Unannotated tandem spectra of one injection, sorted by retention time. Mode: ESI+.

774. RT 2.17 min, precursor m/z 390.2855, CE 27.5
60.9611 16
80.9486 95
82.9456 31
97.0070 100
148.9504 19
189.1980 15
224.0670 28
226.0426 27
245.2004 19
300.0632 27

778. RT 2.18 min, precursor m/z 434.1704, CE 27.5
59.0501 10
66.0788 100
80.9485 16
90.0181 9
96.9222 9
97.0056 17
97.0084 20
138.0063 8
164.9211 38
173.1013 9
195.1756 9
222.8798 19
231.2580 8
239.2888 9
294.0658 10
299.0630 10
309.2650 10
409.1955 11
415.4439 12

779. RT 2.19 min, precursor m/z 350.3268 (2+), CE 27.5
57.0708 9
65.7339 100
71.0864 17
80.9486 15
89.0604 28
90.9773 20
96.9226 7
97.0082 26
103.0396 15
107.0708 13
119.0709 20
124.9902 7
147.0655 7
151.0969 82
164.9210 57
165.0763 15
222.8802 9
224.8769 9
228.4086 7
295.9097 7
313.5871 7
629.4191 7

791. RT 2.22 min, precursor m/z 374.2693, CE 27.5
50.9015 15
80.9485 39
89.9508 15
90.9773 21
97.0081 30
98.9847 26
131.0537 16
164.9209 90
187.1121 30
227.1283 100
240.2380 14
269.1903 22
297.3440 15
329.2118 23
345.2687 14

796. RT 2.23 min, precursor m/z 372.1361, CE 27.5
64.9319 38
74.0972 54
80.9485 100
90.9773 83
97.0061 89
97.0087 79
98.9848 83
152.0191 44
167.0018 44
174.9927 99
229.8645 47
253.1696 50
314.9844 54

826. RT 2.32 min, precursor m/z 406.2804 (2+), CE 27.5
65.8973 100
67.4990 9
69.8121 8
80.9485 31
82.9456 16
96.9225 9
97.0056 13
97.0089 20
108.8800 9
137.5182 8
164.9206 50
171.3221 8
179.3767 8
181.7997 9
185.0811 39
197.0973 10
207.7916 8
222.8796 35
280.8383 10
385.7911 8
389.2443 9
395.2386 9

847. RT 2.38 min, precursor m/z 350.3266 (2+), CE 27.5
57.0708 9
65.6641 39
65.6661 73
67.7071 6
71.0864 12
80.9485 19
89.0604 50
90.9773 20
97.0067 32
103.0397 16
107.0708 19
119.0708 15
133.0863 16
147.0656 19
149.1179 10
151.0968 100
164.9207 47
165.0761 9
224.8761 8
227.2011 10
302.1368 8
416.2235 7

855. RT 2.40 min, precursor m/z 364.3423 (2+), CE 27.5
57.0707 7
66.0094 11
66.0112 66
80.9485 22
82.9456 9
89.0604 80
90.0639 7
90.9773 26
97.0065 21
107.0709 12
112.3117 7
133.0862 32
134.0898 14
149.1175 9
151.0968 100
164.9207 22
178.1160 8
180.8945 8
195.1232 36
196.1263 21
213.0237 8
306.8521 69

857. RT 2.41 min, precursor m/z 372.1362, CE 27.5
58.0139 26
62.9960 22
67.9660 22
80.9487 28
97.0072 100
98.9848 53
139.0925 25
159.0417 29
174.9928 60
264.8896 27
294.7650 24
327.0788 75
355.1279 30

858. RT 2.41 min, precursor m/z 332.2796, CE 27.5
59.9597 12
80.9486 100
88.0288 12
97.0078 37
98.9847 26
189.7847 13

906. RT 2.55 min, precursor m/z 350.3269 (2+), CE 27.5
52.5445 5
57.0708 14
65.9363 11
65.9381 70
71.0864 19
76.9115 7
79.3253 6
79.5994 5
80.9486 17
89.0604 39
90.9774 15
97.0062 16
133.0863 8
151.0968 100
164.9210 53
188.3802 5
210.0855 6
222.8804 12
227.2015 11
274.4119 6
411.1621 6

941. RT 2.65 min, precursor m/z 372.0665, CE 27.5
85.1018 34
89.0603 36
97.0056 60
97.0085 73
98.9847 64
106.0871 34
110.8555 31
133.0865 37
157.1723 30
167.0987 32
174.9928 100
184.8282 29
327.0788 61

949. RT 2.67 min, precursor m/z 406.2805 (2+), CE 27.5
57.9746 10
65.8231 41
65.8251 100
76.1928 10
80.9486 23
90.9772 21
94.7483 10
97.0059 26
97.0090 19
99.2143 10
120.2450 10
140.8855 10
164.9208 56
185.0814 77
222.8793 51
259.1546 11
290.9230 11
321.1927 11
360.3229 12
454.5553 11
545.5381 12
579.3960 14

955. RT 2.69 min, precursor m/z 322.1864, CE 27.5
80.9486 89
89.0604 90
90.9772 40
97.0063 100
109.1140 41
157.0501 37
161.0813 47
180.8946 43
187.0970 96
212.9258 37
222.2139 37
244.0522 38
266.2827 42

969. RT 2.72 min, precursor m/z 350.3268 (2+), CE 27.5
53.4632 6
57.0707 6
65.6657 50
65.6677 47
71.0863 14
80.9486 13
85.1019 7
87.0447 6
89.0604 44
90.9773 18
97.0054 11
97.0088 22
133.0860 9
149.1176 7
151.0968 100
164.9208 46
222.8796 6
224.8766 7
329.7614 6
334.2129 7
342.3460 6
620.2634 7

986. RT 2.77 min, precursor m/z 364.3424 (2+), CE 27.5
57.0708 15
59.4589 11
66.4254 79
73.0293 11
80.9486 23
89.0604 42
90.9773 73
97.0068 28
133.0865 19
136.6857 11
137.8005 10
151.0967 100
164.9211 23
173.8007 11
187.3637 11
214.7410 11
302.4476 11
306.8524 78
503.0168 13
525.7336 13
622.6010 11
624.3727 11

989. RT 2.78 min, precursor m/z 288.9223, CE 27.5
57.0707 6
71.0863 4
79.0999 2
80.9486 4
89.0606 3
90.9773 100
97.0055 2
97.0084 5
220.9352 18

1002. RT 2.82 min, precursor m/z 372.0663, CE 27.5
80.9488 35
90.9774 67
97.0073 100
98.9848 66
111.8477 29
174.9929 52
217.9707 36
283.2638 85
327.0789 83

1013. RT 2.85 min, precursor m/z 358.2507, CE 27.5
65.8829 100
65.8848 48
74.9091 11
90.9775 15
91.0549 98
97.0077 44
100.0692 11
133.9113 11
139.0249 13
149.0237 43
159.0210 13
164.9209 65
215.0834 49
222.8790 14
271.1461 21
275.1413 20
350.7278 12

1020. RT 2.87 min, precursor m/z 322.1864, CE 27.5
57.0707 46
80.9485 57
90.9774 33
97.0077 100
99.0280 30
103.9674 31
107.0496 35
151.0973 35
157.0504 37
161.0814 34
187.0972 86

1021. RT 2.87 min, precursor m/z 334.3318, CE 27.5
57.0708 20
80.9486 100
82.9456 47
93.9988 14
97.0062 31
131.0860 16
141.9134 15
164.9207 26
176.0543 15
186.9929 15
265.9305 17
299.9952 13

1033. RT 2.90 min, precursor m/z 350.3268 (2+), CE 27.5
57.0708 10
65.6667 42
65.6687 41
71.0863 20
80.9485 8
85.1018 8
89.0604 55
90.9774 13
97.0065 23
103.0759 6
107.0709 11
133.0862 18
149.0238 6
149.1176 7
151.0968 100
163.9298 5
164.9209 27
186.8905 5
222.8792 11
224.8763 12
394.7367 6
467.0786 5

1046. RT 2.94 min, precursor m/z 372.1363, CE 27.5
53.0181 8
59.0300 9
60.0296 10
66.0332 100
82.9458 16
85.0722 10
89.0700 8
90.9773 12
91.0583 11
97.0067 31
98.9847 20
159.0423 12
169.8130 11
174.8641 9
174.9926 24
175.0672 9
231.2679 10
283.2632 56
286.0116 19
297.2321 10
327.0793 26

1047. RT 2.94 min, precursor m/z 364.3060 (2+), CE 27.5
57.0707 8
65.6939 77
65.6959 15
71.0864 7
73.0292 20
80.9486 21
85.1020 10
89.0604 31
90.9773 35
97.0053 10
97.0087 22
107.0708 8
117.0551 100
119.0710 11
133.0863 10
151.0969 59
164.9211 20
179.0917 70
208.7228 7
251.0468 9
252.0511 15
306.8524 61

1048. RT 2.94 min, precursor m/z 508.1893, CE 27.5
62.9439 50
65.9987 51
80.9487 100
90.9773 77
97.0059 83
97.0087 92
238.1396 52
423.3746 56
446.8752 54
493.1129 55

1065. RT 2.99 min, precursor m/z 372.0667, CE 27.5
65.9994 77
66.0014 86
80.9018 12
80.9484 17
86.9007 15
90.9773 15
91.0580 25
97.0056 19
97.0087 26
98.9848 28
111.9135 13
174.9930 40
198.0773 14
235.0510 15
283.2640 100
291.2004 17
327.0779 34
361.0754 14

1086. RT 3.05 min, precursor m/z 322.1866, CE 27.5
57.0707 43
71.0863 35
72.9841 31
80.9487 57
97.0056 67
97.0084 91
151.0966 51
187.0972 100
299.0623 99

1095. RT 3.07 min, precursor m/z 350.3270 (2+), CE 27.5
57.0708 24
65.6681 73
71.0864 20
80.9486 7
85.1019 16
89.0604 40
90.9774 9
97.0062 18
99.1177 5
107.0708 7
133.0863 21
136.5373 4
151.0968 100
164.9209 38
174.0617 4
222.8793 7
326.3106 5
460.8795 5
471.6381 5
606.7981 4
644.1035 4
676.3511 4

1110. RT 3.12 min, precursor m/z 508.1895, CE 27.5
80.9487 17
92.0831 14
97.0078 100
212.1133 16
218.9205 16
226.2472 16
411.8464 16

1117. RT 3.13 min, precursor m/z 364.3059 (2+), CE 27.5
57.0708 12
66.4116 12
66.4140 57
66.4156 18
71.0863 27
73.0292 14
80.9486 19
85.1019 16
89.0604 100
90.0638 12
90.9773 51
97.0064 21
107.0709 13
117.0551 73
133.0863 22
151.0968 77
164.9208 28
179.0921 45
250.1808 18
251.0479 12
252.0514 12
306.8520 75

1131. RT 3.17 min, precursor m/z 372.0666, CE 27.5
68.9482 38
80.9487 48
82.9457 63
89.0603 51
90.9773 76
91.0580 100
97.0082 89
98.9849 47
174.9929 68
178.9446 42
225.1436 44
286.0111 59
327.0781 90
358.3683 46

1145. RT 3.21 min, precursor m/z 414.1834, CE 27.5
56.9917 26
75.9404 33
80.9486 61
82.9457 43
92.9556 32
97.0068 100
102.1282 51
118.1528 30
121.0647 31
164.9207 55
170.1754 28
206.9933 29
237.1550 31
255.7419 33
313.2229 36
327.0783 69
369.1259 69

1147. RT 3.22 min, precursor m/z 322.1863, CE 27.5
61.9543 36
80.9485 73
84.9200 35
87.9450 33
97.0064 95
97.0092 57
104.8621 37
180.8953 41
187.0970 100
234.1804 37
299.0615 53
307.7349 35

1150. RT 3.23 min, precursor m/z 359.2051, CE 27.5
52.9478 6
57.0707 6
66.0888 35
66.0908 25
71.9949 6
80.9485 13
90.9407 6
90.9772 8
96.9223 12
97.0059 14
107.9673 5
123.0949 6
150.0271 8
163.0917 6
164.9209 100
181.2268 6
198.8281 5
222.8795 48
232.9085 11
275.3061 6
276.1245 5

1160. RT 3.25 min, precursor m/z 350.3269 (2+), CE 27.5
57.0707 11
66.4114 9
66.4139 28
66.4153 10
71.0864 13
80.9486 13
85.1019 13
89.0604 61
90.9773 9
97.0065 6
107.0707 7
133.0863 15
143.7202 5
151.0969 100
164.9210 24
165.1123 4
222.8794 6
312.0308 4
347.6005 4
408.4912 4
459.3642 5
608.1164 5

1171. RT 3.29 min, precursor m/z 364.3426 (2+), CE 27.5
57.0708 21
65.9249 9
66.2327 15
66.2346 73
71.0863 15
73.0292 12
80.9486 30
82.9458 10
85.1017 14
89.0604 79
90.9774 48
97.0071 32
107.0709 11
133.0863 14
151.0968 100
164.9210 34
252.0509 14
278.4543 10
306.8521 96
308.7704 9
338.9856 10
559.3454 10

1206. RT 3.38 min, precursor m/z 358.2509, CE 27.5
65.9007 100
91.0549 88
97.0073 39
149.0238 33
159.0212 21
164.9209 57
173.1056 9
215.0837 38
222.8797 23
244.2244 9
275.1415 15
288.1474 8
314.7782 9

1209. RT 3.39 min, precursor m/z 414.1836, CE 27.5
67.8890 34
80.9486 62
82.9456 53
87.0445 39
87.9658 34
90.9772 42
97.0076 100
102.1283 67
164.9211 46
275.1652 34
288.9235 34
320.1442 37
327.0781 85
369.1262 59

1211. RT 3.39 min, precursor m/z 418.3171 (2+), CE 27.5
65.7564 100
65.7584 43
80.9486 26
90.9773 11
96.9224 11
97.0059 27
97.0091 14
114.6486 10
164.9208 47
179.6834 10
222.8796 18
224.8764 17
231.1948 10
232.9079 18
238.6517 10
270.4496 10
282.8343 12
294.5979 11
360.2987 12
378.3162 11
475.7255 13
732.9128 10

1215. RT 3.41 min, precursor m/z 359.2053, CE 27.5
69.9132 5
80.9485 12
82.0409 6
82.8867 6
82.9456 9
90.9773 8
91.0546 10
96.9222 13
97.0053 12
97.0086 17
109.8703 6
120.8865 5
142.8829 6
148.1930 5
164.9208 100
222.8793 63
222.9407 6
232.9085 15
236.7394 7
239.0666 5
293.2262 6
341.2116 78

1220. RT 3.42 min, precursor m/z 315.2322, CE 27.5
66.0555 1
315.2325 100

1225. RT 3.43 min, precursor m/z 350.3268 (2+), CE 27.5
57.0707 12
65.6680 18
65.6700 42
65.9723 4
71.0863 7
80.9485 8
85.1019 11
87.0813 5
89.0604 42
90.9773 12
97.0070 19
107.0709 6
133.0863 17
141.6516 3
151.0968 100
164.9208 21
219.2997 3
222.8797 6
224.8771 5
333.3000 4
347.4701 4
649.9576 4

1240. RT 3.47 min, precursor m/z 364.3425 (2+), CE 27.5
57.0709 16
66.4124 36
66.4145 33
73.0292 15
80.9486 15
82.2165 8
89.0603 58
90.9773 53
97.0091 15
107.0710 14
117.1402 9
127.6703 8
133.0862 22
151.0969 100
164.9209 24
180.8948 18
184.5867 8
252.0507 15
306.8523 79
352.7160 8
453.5553 9
722.1024 9

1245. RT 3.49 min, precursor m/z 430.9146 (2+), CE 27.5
63.8929 5
66.4140 33
66.4159 8
80.9486 31
90.9773 91
91.9094 5
97.0079 14
158.9644 100
164.9209 13
168.2580 5
216.3234 5
226.9520 96
251.0432 5
255.4884 6
294.8792 19
318.2899 5
418.7436 5
501.1533 5
507.2243 5
511.0515 5
694.8955 6
757.6227 6

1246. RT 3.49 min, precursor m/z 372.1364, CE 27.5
73.0474 29
80.9485 64
90.9774 54
91.0582 46
97.0079 86
98.9847 43
117.1200 24
171.1288 28
174.9928 100
247.8344 27
285.0095 52
301.7449 26
307.2838 32
327.0788 55
347.0306 29
352.6666 31

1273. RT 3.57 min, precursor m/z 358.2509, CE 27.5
57.9761 10
65.9063 68
65.9082 65
91.0549 100
96.1166 11
97.0070 47
97.0593 10
149.0234 54
164.9210 65
188.1679 12
188.8127 10
204.7814 14
215.0836 58
222.8798 15
271.1463 16
275.1410 26
356.1600 13
358.2466 23

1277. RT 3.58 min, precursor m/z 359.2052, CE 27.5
68.9060 5
80.9486 10
90.9771 7
91.0549 11
92.0581 9
96.9224 8
97.0075 19
120.9509 6
127.9162 7
164.9208 100
222.8797 42
232.9086 13
341.2133 9
354.6867 6

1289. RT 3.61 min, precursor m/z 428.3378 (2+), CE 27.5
65.6703 80
71.0863 100
80.9486 15
85.1019 74
87.0448 95
97.0077 26
127.1486 16
133.0652 14
135.0808 11
153.0914 15
159.0808 9
161.0965 10
164.9206 21
177.0917 13
179.1073 10
221.1177 24
224.8763 7
227.1283 18
259.2063 10
369.1263 9
411.1726 9
549.7249 6

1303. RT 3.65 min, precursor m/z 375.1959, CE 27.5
80.9486 3
83.0587 1
97.0072 5
108.8896 1
113.0946 2
164.9210 15
180.8952 2
198.8628 2
209.1941 2
306.8528 5
375.1963 100

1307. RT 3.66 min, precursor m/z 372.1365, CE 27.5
80.9485 35
83.0071 24
90.9772 68
91.0581 54
97.0060 87
97.0093 57
98.9847 100
137.0225 28
141.1830 29
174.9926 62
275.9845 41
324.2690 27
327.0790 87

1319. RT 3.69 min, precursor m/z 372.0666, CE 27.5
54.0799 28
80.9486 38
82.9456 33
91.0578 44
97.0053 32
97.0081 100
98.9847 81
132.1099 29
158.1579 32
174.9927 87
227.1434 33
285.8318 35
285.8472 32
307.0866 33
327.0795 39

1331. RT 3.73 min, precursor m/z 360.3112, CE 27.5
80.9485 52
90.9773 27
91.0549 34
96.9224 23
97.0056 24
97.0083 46
107.9673 25
164.9207 100
224.8763 32
235.1907 22
354.9535 20

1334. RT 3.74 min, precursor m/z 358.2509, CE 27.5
65.9010 64
65.9030 52
86.0476 8
90.9773 15
91.0549 100
92.8606 8
97.0065 41
144.1294 9
149.0237 41
155.0725 10
164.9208 60
215.0834 45
218.1091 11
222.8797 14
233.7498 11
275.1406 16

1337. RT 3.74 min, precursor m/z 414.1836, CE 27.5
80.9485 42
81.9104 25
82.9456 48
88.1126 33
90.9773 56
97.0087 48
102.1284 94
164.9210 74
208.9248 32
235.9164 30
272.0791 28
327.0788 100
369.1220 35
409.4630 38

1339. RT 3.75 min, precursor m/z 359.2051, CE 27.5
51.9657 5
67.9288 5
80.9485 10
88.9846 5
90.9773 5
91.0548 10
96.9224 5
97.0056 8
97.0089 12
164.9209 100
215.0835 8
222.8795 54
232.9081 17
323.7329 5

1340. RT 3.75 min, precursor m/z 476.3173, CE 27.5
52.9240 4
59.0145 2
80.9485 3
89.0605 3
97.0085 4
109.9759 2
133.0862 3
140.1706 2
164.9210 6
177.7860 2
188.1683 2
191.8590 2
197.9801 2
219.8951 2
222.8799 4
259.0302 2
263.7573 2
323.2135 2
331.9964 2
476.3169 100

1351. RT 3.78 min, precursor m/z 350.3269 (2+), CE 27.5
57.0708 17
65.6698 45
65.6718 18
71.0863 13
80.9484 5
85.1019 11
89.0604 40
90.9771 10
97.0060 12
97.0093 8
107.0707 8
133.0861 12
149.1172 6
151.0968 100
164.9209 27
222.8794 6
224.8766 6
224.9678 5
227.2007 5
535.6876 4
582.3709 4
621.5559 5

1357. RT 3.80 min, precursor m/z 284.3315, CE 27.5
80.9486 25
82.0739 2
82.9457 3
88.0747 2
89.0604 5
90.9773 6
97.0070 7
133.0858 4
147.9985 8
158.9038 2
158.9649 2
164.9208 26
197.2289 2
231.1349 2
235.2323 3
246.7284 2
284.3315 100

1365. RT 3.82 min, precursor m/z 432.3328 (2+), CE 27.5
65.9033 100
66.0308 7
80.9486 31
82.9458 12
87.2536 8
89.0605 11
90.9773 36
97.0071 33
133.0863 11
133.1453 9
158.9647 21
164.9208 15
190.8330 8
226.9519 8
306.8522 29
387.4282 8
491.9186 13
511.3860 9
542.6905 8
730.5073 9
757.8326 10
767.7913 8

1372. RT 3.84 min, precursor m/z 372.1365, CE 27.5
50.9545 21
55.9393 20
80.9485 43
82.9456 52
90.9772 53
91.0579 29
97.0063 100
98.9847 65
107.9672 28
159.0418 38
164.9206 21
174.9926 41
186.8657 20
272.7101 22
327.0787 52
356.0711 23

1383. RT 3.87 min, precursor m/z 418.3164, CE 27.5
55.9752 19
60.0841 19
80.9486 35
90.9773 51
97.0054 67
97.0089 100
107.9675 28
164.9208 63
168.1270 20
206.0740 22
222.8795 23
224.2129 20
224.8768 30
229.0040 26
232.9083 24
233.1541 26
234.1575 40
236.8367 20
322.9329 20
392.0624 23
393.6921 19
413.2727 19

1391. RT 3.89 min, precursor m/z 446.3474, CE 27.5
60.0816 100
80.9486 2
90.9773 4
97.0075 9
164.9209 7
219.1750 3

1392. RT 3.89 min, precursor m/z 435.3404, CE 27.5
60.9593 34
89.0603 98
90.9772 49
97.0056 78
97.0086 82
151.0965 39
163.1333 74
164.9207 100
203.0344 35
231.7338 38
251.0699 35
266.0187 36
330.9920 35
338.0621 37

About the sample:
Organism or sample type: Homo sapiens
Mass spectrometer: Thermo Q Exactive Orbitrap
This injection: time: day 6; strain: TERT-hWA; material: Adipocyte spheroids; treatment: adipogenic differentiation cocktail; extract: hexane phase; method: hexane phase; reversed phase C18; positive mode
Study: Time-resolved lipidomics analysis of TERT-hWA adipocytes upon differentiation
